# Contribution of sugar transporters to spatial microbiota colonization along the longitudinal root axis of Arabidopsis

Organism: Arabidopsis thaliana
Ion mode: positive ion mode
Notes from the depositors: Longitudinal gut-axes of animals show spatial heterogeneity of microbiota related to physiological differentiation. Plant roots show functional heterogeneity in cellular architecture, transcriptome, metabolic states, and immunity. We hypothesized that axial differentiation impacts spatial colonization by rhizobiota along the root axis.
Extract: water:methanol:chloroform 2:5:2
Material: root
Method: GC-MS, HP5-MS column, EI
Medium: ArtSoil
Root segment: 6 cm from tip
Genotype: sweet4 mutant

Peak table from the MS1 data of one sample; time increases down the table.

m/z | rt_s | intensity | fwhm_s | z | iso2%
172.0 | 810 | 2.0e3 | 2 | - | -
243.1 | 810 | 8.6e3 | 2 | - | -
186.1 | 810 | 4.4e3 | 2 | - | -
421.1 | 810 | 1.3e3 | 2 | - | -
277.1 | 811 | 2.4e3 | 2 | - | -
307.1 | 811 | 8.6e3 | 2 | 1 | 15
319.1 | 811 | 7.5e3 | 2 | 1 | 20
189.0 | 811 | 7.3e3 | 2 | - | -
334.1 | 811 | 7.0e3 | 2 | - | -
293.1 | 811 | 5.6e3 | 2 | - | -
335.1 | 811 | 3.4e3 | 3 | 1 | 9
294.1 | 811 | 2.7e3 | 2 | 1 | -
117.0 | 811 | 9.7e3 | 3 | - | -
221.0 | 811 | 4.5e3 | 3 | - | -
306.1 | 811 | 2.1e3 | 2 | - | -
322.1 | 811 | 1.9e3 | 2 | 1 | -
190.0 | 811 | 1.8e3 | 3 | - | -
511.2 | 811 | 1.7e3 | 2 | - | -
222.0 | 811 | 1.3e3 | 3 | - | -
394.2 | 811 | 8.0e3 | 2 | 1 | 23
305.1 | 811 | 3.3e3 | 3 | - | -
393.2 | 811 | 3.1e3 | 2 | - | -
266.0 | 811 | 2.4e3 | 1 | - | -
101.0 | 812 | 9.4e3 | 4 | - | -
315.1 | 812 | 8.0e3 | 2 | 1 | 21
211.0 | 812 | 4.9e3 | 3 | - | -
256.0 | 812 | 4.0e3 | 2 | - | -
328.1 | 812 | 2.5e3 | 2 | - | -
373.0 | 812 | 2.1e3 | 2 | 1 | 19
285.0 | 812 | 1.6e3 | 2 | 1 | 23
389.1 | 812 | 1.6e3 | 2 | 1 | -
225.0 | 812 | 1.5e3 | 2 | - | -
445.2 | 812 | 5.6e3 | 1 | 1 | 18
370.1 | 812 | 4.8e3 | 2 | 1 | 21
387.1 | 812 | 3.0e3 | 1 | 1 | -
341.1 | 812 | 2.8e3 | 3 | 1 | -
241.0 | 812 | 2.0e3 | 2 | - | -
314.1 | 812 | 1.7e3 | 2 | - | -
188.1 | 813 | 8.1e3 | 2 | - | -
302.1 | 813 | 5.8e3 | 2 | - | -
392.2 | 813 | 5.1e3 | 2 | - | -
89.0 | 813 | 4.0e3 | 4 | - | -
303.1 | 813 | 2.8e3 | 2 | - | -
276.1 | 813 | 2.7e3 | 2 | - | -
200.0 | 813 | 1.9e3 | 2 | - | -
90.0 | 813 | 1.7e3 | 2 | - | -
329.1 | 813 | 1.6e3 | 3 | - | -
161.0 | 813 | 1.5e3 | 3 | - | -
304.1 | 813 | 1.5e3 | 2 | - | -
204.1 | 813 | 1.1e4 | 2 | - | -
115.0 | 813 | 1.1e4 | 2 | - | -
116.0 | 813 | 1.0e4 | 2 | - | -
132.0 | 813 | 7.9e3 | 2 | - | -
146.1 | 813 | 6.4e3 | 3 | - | -
83.1 | 813 | 6.2e3 | 2 | - | -
228.1 | 813 | 6.0e3 | 2 | - | -
84.0 | 813 | 5.7e3 | 2 | - | -
154.1 | 813 | 4.9e3 | 2 | - | -
140.0 | 813 | 4.8e3 | 2 | - | -
172.0 | 813 | 4.5e3 | 2 | - | -
61.0 | 813 | 3.4e3 | 3 | - | -
86.0 | 813 | 3.1e3 | 2 | - | -
98.0 | 813 | 3.0e3 | 2 | - | -
214.0 | 813 | 2.2e3 | 2 | - | -
167.0 | 813 | 1.7e3 | 2 | - | -
213.0 | 813 | 1.7e3 | 2 | - | -
212.0 | 813 | 1.5e3 | 3 | - | -
130.0 | 814 | 1.2e4 | 3 | - | -
301.1 | 814 | 1.0e4 | 2 | - | -
230.1 | 814 | 9.8e3 | 2 | - | -
142.1 | 814 | 9.3e3 | 2 | - | -
273.1 | 814 | 8.9e3 | 2 | 1 | 11
362.2 | 814 | 8.4e3 | 2 | 1 | 17
72.1 | 814 | 7.6e3 | 3 | - | -
216.1 | 814 | 5.7e3 | 1 | - | -
244.1 | 814 | 5.7e3 | 2 | - | -
344.1 | 814 | 5.6e3 | 2 | - | -
173.1 | 814 | 5.3e3 | 2 | - | -
272.1 | 814 | 4.4e3 | 2 | - | -
112.0 | 814 | 3.5e3 | 2 | - | -
102.0 | 814 | 3.3e3 | 4 | - | -
135.0 | 814 | 3.0e3 | 5 | - | -
174.0 | 814 | 2.7e3 | 2 | - | -
70.0 | 814 | 2.4e3 | 4 | - | -
141.0 | 814 | 2.3e3 | 2 | - | -
202.1 | 814 | 2.2e3 | 2 | - | -
118.0 | 814 | 2.2e3 | 6 | - | -
153.0 | 814 | 2.0e3 | 3 | - | -
183.0 | 814 | 1.8e3 | 2 | - | -
160.0 | 814 | 1.6e3 | 2 | - | -
185.0 | 814 | 1.4e3 | 3 | - | -
113.0 | 814 | 5.2e3 | 3 | - | -
231.1 | 814 | 5.0e3 | 2 | - | -
258.1 | 814 | 4.8e3 | 2 | - | -
291.1 | 814 | 4.2e3 | 2 | - | -
144.0 | 814 | 3.5e3 | 2 | - | -
150.0 | 814 | 3.2e3 | 5 | - | -
85.0 | 814 | 2.6e3 | 3 | - | -
99.0 | 814 | 3.0e3 | 3 | - | -
151.0 | 814 | 1.6e3 | 5 | - | -
242.0 | 814 | 1.3e3 | 2 | - | -
143.0 | 814 | 5.7e3 | 2 | - | -
163.0 | 814 | 3.1e3 | 2 | - | -
159.0 | 814 | 3.0e3 | 3 | - | -
215.1 | 814 | 2.5e3 | 2 | - | -
271.1 | 814 | 2.0e3 | 2 | - | -
346.1 | 814 | 1.9e3 | 3 | - | -
175.0 | 814 | 1.8e3 | 4 | - | -
170.0 | 814 | 1.7e3 | 2 | - | -
81.0 | 814 | 1.7e3 | 3 | - | -
111.0 | 814 | 1.5e3 | 2 | - | -
233.1 | 814 | 9.5e3 | 2 | - | -
169.0 | 814 | 7.2e3 | 1 | - | -
306.1 | 814 | 6.2e3 | 1 | - | -
243.1 | 814 | 5.0e3 | 2 | - | -
331.1 | 814 | 3.9e3 | 2 | 1 | -
234.0 | 814 | 3.8e3 | 1 | 1 | -
345.1 | 814 | 3.5e3 | 2 | - | -
319.1 | 814 | 2.8e3 | 2 | - | -
307.1 | 814 | 2.7e3 | 2 | - | -
318.1 | 814 | 2.6e3 | 2 | - | -
317.1 | 814 | 2.6e3 | 2 | - | -
255.1 | 814 | 2.2e3 | 3 | - | -
435.2 | 814 | 1.4e3 | 1 | - | -
270.0 | 814 | 1.3e3 | 2 | - | -
66.9 | 815 | 2.4e3 | 12 | - | -
177.0 | 815 | 1.9e3 | 2 | - | -
119.0 | 815 | 2.4e3 | 6 | - | -
253.0 | 815 | 5.3e3 | 2 | 1 | -
292.1 | 817 | 1.1e4 | 2 | - | -
277.0 | 817 | 1.6e3 | 2 | 1 | -
293.1 | 817 | 3.7e3 | 2 | - | -
333.1 | 817 | 2.7e3 | 2 | - | -
294.1 | 817 | 1.7e3 | 2 | - | -
204.0 | 818 | 4.9e3 | 2 | - | -
185.0 | 820 | 1.5e3 | 3 | - | -
222.0 | 821 | 1.4e3 | 1 | - | -
201.1 | 821 | 3.7e3 | 2 | - | -
152.0 | 821 | 2.3e3 | 2 | - | -
140.0 | 821 | 1.6e3 | 1 | - | -
221.0 | 821 | 4.9e3 | 2 | - | -
317.1 | 821 | 4.3e3 | 2 | 1 | -
247.1 | 821 | 4.1e3 | 2 | 1 | 15
251.0 | 821 | 2.7e3 | 2 | 1 | -
104.0 | 821 | 1.9e3 | 2 | - | -
220.0 | 821 | 1.4e3 | 3 | - | -
299.0 | 822 | 3.1e3 | 3 | - | -
113.9 | 822 | 1.3e3 | 2 | - | -
188.0 | 822 | 2.5e3 | 2 | - | -
257.1 | 822 | 2.2e3 | 3 | - | -
172.0 | 822 | 1.4e3 | 3 | - | -
174.0 | 824 | 1.7e3 | 4 | - | -
276.1 | 824 | 1.6e3 | 3 | - | -
305.1 | 825 | 4.1e3 | 2 | - | -
277.1 | 825 | 2.6e3 | 2 | - | -
331.0 | 825 | 1.7e3 | 2 | - | -
103.0 | 825 | 1.0e4 | 3 | - | -
205.1 | 825 | 5.0e3 | 2 | - | -
307.1 | 825 | 4.7e3 | 2 | 1 | 14
189.0 | 825 | 4.0e3 | 3 | - | -
204.1 | 825 | 3.5e3 | 2 | - | -
333.1 | 825 | 3.3e3 | 2 | 1 | 21
219.0 | 825 | 2.6e3 | 2 | - | -
306.1 | 825 | 1.5e3 | 2 | - | -
206.0 | 825 | 1.4e3 | 2 | - | -
146.0 | 827 | 2.4e3 | 2 | - | -
121.0 | 829 | 2.6e3 | 3 | 1 | -
214.1 | 829 | 2.5e3 | 3 | - | -
120.0 | 829 | 2.7e3 | 2 | - | -
219.0 | 830 | 1.6e3 | 2 | - | -
115.0 | 830 | 3.0e3 | 4 | - | -
218.1 | 830 | 2.5e3 | 2 | - | -
82.0 | 830 | 1.8e3 | 3 | - | -
216.0 | 830 | 1.4e3 | 3 | - | -
172.1 | 830 | 2.9e3 | 2 | - | -
245.1 | 830 | 2.4e3 | 2 | - | -
246.1 | 830 | 1.4e3 | 2 | - | -
154.0 | 830 | 1.4e3 | 2 | - | -
128.1 | 831 | 1.0e4 | 2 | - | -
244.1 | 831 | 7.9e3 | 2 | - | -
258.1 | 831 | 4.7e3 | 2 | 1 | 17
129.0 | 831 | 3.3e3 | 2 | - | -
276.0 | 831 | 1.8e3 | 2 | - | -
392.2 | 831 | 3.6e3 | 3 | - | -
156.0 | 831 | 2.0e3 | 5 | - | -
66.9 | 831 | 1.9e3 | 5 | - | -
186.0 | 831 | 1.5e3 | 2 | - | -
68.0 | 831 | 1.4e3 | 2 | - | -
451.2 | 831 | 1.3e3 | 2 | - | -
302.1 | 831 | 2.2e3 | 3 | - | -
205.1 | 832 | 2.6e3 | 3 | - | -
204.1 | 832 | 9.5e3 | 2 | - | -
206.0 | 832 | 1.3e3 | 3 | - | -
155.0 | 833 | 2.2e3 | 4 | - | -
431.0 | 833 | 1.9e3 | 2 | 1 | 13
429.1 | 833 | 4.9e3 | 2 | - | -
221.0 | 833 | 3.3e3 | 2 | - | -
430.1 | 833 | 2.5e3 | 2 | - | -
355.1 | 833 | 2.9e3 | 2 | - | -
281.0 | 833 | 2.1e3 | 3 | - | -
